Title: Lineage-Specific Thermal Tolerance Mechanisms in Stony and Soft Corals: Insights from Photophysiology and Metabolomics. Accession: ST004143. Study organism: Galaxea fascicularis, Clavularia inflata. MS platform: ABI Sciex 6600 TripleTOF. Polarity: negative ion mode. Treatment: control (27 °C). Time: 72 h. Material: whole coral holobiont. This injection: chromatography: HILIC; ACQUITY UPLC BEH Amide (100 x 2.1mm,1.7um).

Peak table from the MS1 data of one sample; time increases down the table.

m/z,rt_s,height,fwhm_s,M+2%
263.068,36,9.7e6,5,-
238.084,36,9.7e6,3,-
71.014,36,9.3e6,3,-
171.012,36,8.0e6,6,-
201.067,36,7.2e6,5,-
161.036,36,7.1e6,10,-
239.031,36,6.9e6,3,-
511.157,36,5.8e6,3,-
245.057,36,5.5e6,6,-
296.089,36,5.3e6,3,-
547.205,36,5.2e6,6,-
406.126,36,4.5e6,8,-
258.098,36,3.8e6,3,-
351.084,36,3.4e6,9,-
179.035,36,2.8e6,3,-
528.310,36,1.5e7,3,-
249.052,36,1.2e7,7,-
558.235,36,9.5e6,3,-
422.157,36,8.6e6,3,-
137.012,36,8.4e6,5,-
308.125,36,6.9e6,8,-
147.020,36,6.5e6,6,-
395.110,36,5.5e6,7,-
455.175,36,5.3e6,7,-
188.047,36,4.2e6,11,-
665.355,36,4.1e6,3,-
256.997,36,3.7e6,4,-
168.067,36,3.6e6,3,-
193.051,36,3.5e6,7,-
285.073,36,2.8e6,4,-
244.083,37,1.4e7,3,-
215.076,37,6.3e6,6,-
174.020,37,6.2e6,9,-
589.215,37,5.9e6,4,-
490.294,37,4.7e6,5,-
223.061,37,4.4e6,3,-
174.056,37,3.3e6,5,-
464.168,38,1.0e7,3,-
821.545,38,9.7e6,5,-
256.046,38,8.7e6,5,-
236.990,38,8.2e6,3,-
248.020,38,8.0e6,3,-
118.030,38,5.0e6,10,-
169.015,38,3.2e6,5,-
547.352,38,1.1e7,3,-
283.094,38,1.1e7,5,-
491.142,38,8.9e6,5,-
427.262,38,6.2e6,3,-
356.135,38,5.7e6,4,-
111.045,38,5.6e6,3,-
938.518,38,4.6e6,4,-
295.301,39,1.4e7,3,-
505.341,39,1.4e7,3,-
101.321,39,1.4e7,3,-
237.052,39,1.3e7,4,-
392.250,39,1.2e7,3,-
386.109,39,1.2e7,5,-
281.285,39,1.0e7,3,-
317.089,39,9.6e6,3,-
78.959,39,9.5e6,3,-
271.048,39,8.9e6,3,-
408.243,39,8.7e6,3,-
100.817,39,8.5e6,3,-
253.254,39,8.3e6,3,-
153.019,39,7.8e6,4,-
240.176,39,7.6e6,7,-
492.310,39,6.7e6,4,-
435.252,39,6.7e6,3,-
435.203,39,6.6e6,3,-
195.078,39,6.6e6,8,-
462.299,39,6.1e6,3,-
174.067,39,5.9e6,5,-
463.283,39,5.9e6,4,-
153.031,39,5.7e6,5,-
592.363,39,5.5e6,3,-
193.098,39,5.4e6,7,-
141.019,39,5.4e6,18,-
139.060,39,5.0e6,10,-
294.118,39,4.9e6,5,-
415.180,39,4.6e6,6,-
258.187,39,3.6e6,9,-
289.181,39,3.6e6,5,-
181.051,39,3.4e6,6,-
264.088,39,3.2e6,17,-
196.025,39,3.0e6,9,-
199.061,40,1.4e7,5,-
413.291,40,1.2e7,4,-
490.331,40,1.1e7,3,-
487.331,40,9.7e6,3,-
225.186,40,8.8e6,3,-
373.275,40,8.1e6,3,-
171.066,40,6.9e6,9,-
366.273,40,6.0e6,4,-
274.190,40,6.0e6,3,-
539.290,40,5.8e6,3,-
315.197,40,5.2e6,5,-
619.373,40,5.1e6,4,-
101.318,40,4.7e6,3,-
325.104,40,4.6e6,7,-
305.249,40,3.1e6,7,-
680.514,40,1.1e7,3,-
793.515,40,1.0e7,5,-
229.196,40,8.6e6,3,-
865.514,40,8.1e6,4,-
441.322,40,6.8e6,4,-
347.259,40,6.7e6,4,-
349.202,40,5.6e6,6,-
588.412,40,4.4e6,5,-
506.206,40,3.6e6,4,-
331.192,40,3.4e6,10,-
709.433,40,3.4e6,4,-
169.051,40,2.5e6,6,-
365.270,41,1.4e7,7,-
358.283,41,8.5e6,7,-
148.040,41,8.4e6,7,-
394.126,41,4.7e6,3,-
112.015,41,3.1e6,5,-
470.255,41,2.8e6,4,-
240.051,41,2.7e6,8,-
345.243,41,2.3e6,4,-
208.026,41,2.0e6,6,-
313.014,42,1.5e7,5,-
269.024,42,9.5e6,5,-
215.056,42,7.6e6,6,-
165.092,42,7.6e6,9,-
99.020,42,7.0e6,13,-
106.041,42,6.3e6,13,-
393.131,42,5.3e6,3,-
79.030,42,5.1e6,14,-
321.109,42,4.6e6,7,-
177.031,42,4.3e6,3,-
135.020,42,4.3e6,13,-
124.999,42,2.9e6,15,-
303.099,42,2.8e6,3,-
200.986,42,2.6e6,5,-
157.026,42,2.2e6,11,-
486.250,42,1.3e7,5,-
750.553,42,6.5e6,7,-
440.131,42,6.0e6,5,-
122.996,42,4.1e6,4,-
310.068,42,2.8e6,3,-
252.051,42,2.3e6,5,-
390.131,42,1.6e6,5,-
275.068,42,1.4e6,3,-
215.002,43,6.6e6,10,-
87.020,43,6.5e6,13,-
253.029,43,5.1e6,5,-
201.041,43,4.9e6,9,-
142.027,43,2.9e6,3,-
126.905,43,2.5e6,9,-
737.542,43,2.1e6,7,-
165.989,43,2.1e6,4,-
95.025,43,2.0e6,13,-
511.157,43,1.3e6,3,-
103.015,44,1.2e7,6,-
268.083,44,5.3e6,9,-
329.249,44,5.0e6,7,-
236.024,44,4.6e6,4,-
183.031,44,4.2e6,9,-
467.142,44,4.0e6,3,-
227.031,44,3.4e6,12,-
274.003,44,3.1e6,15,-
213.060,44,3.0e6,7,-
347.187,44,1.7e6,8,-
259.243,44,8.8e6,5,-
293.249,44,4.3e6,5,-
174.067,44,2.6e6,3,-
241.072,44,2.2e6,6,-
121.017,44,2.0e6,5,-
224.033,44,1.9e6,9,-
158.047,44,1.6e6,8,-
267.197,44,1.1e6,7,-
149.987,45,7.0e6,5,-
122.976,45,5.6e6,5,-
137.012,45,5.4e6,4,-
528.310,45,4.7e6,3,-
307.265,45,4.4e6,9,-
133.992,45,3.5e6,7,-
157.051,45,3.2e6,5,-
245.013,45,3.2e6,9,-
241.083,46,7.5e6,7,-
379.983,46,5.9e6,5,-
106.005,46,4.6e6,77,-
163.015,46,2.8e6,5,-
478.122,46,2.2e6,7,-
153.039,46,2.1e6,5,-
107.025,46,1.8e6,8,-
252.088,46,1.6e6,4,-
185.046,46,1.5e6,5,-
223.061,46,5.0e6,3,-
267.233,46,4.9e6,3,-
308.125,46,4.5e6,3,-
285.073,46,4.3e6,7,-
110.036,46,3.1e6,14,-
75.009,46,2.8e6,13,-
311.223,46,2.4e6,7,-
426.116,46,2.3e6,5,-
111.020,46,2.3e6,13,-
164.035,46,2.0e6,5,-
200.057,46,1.9e6,11,-
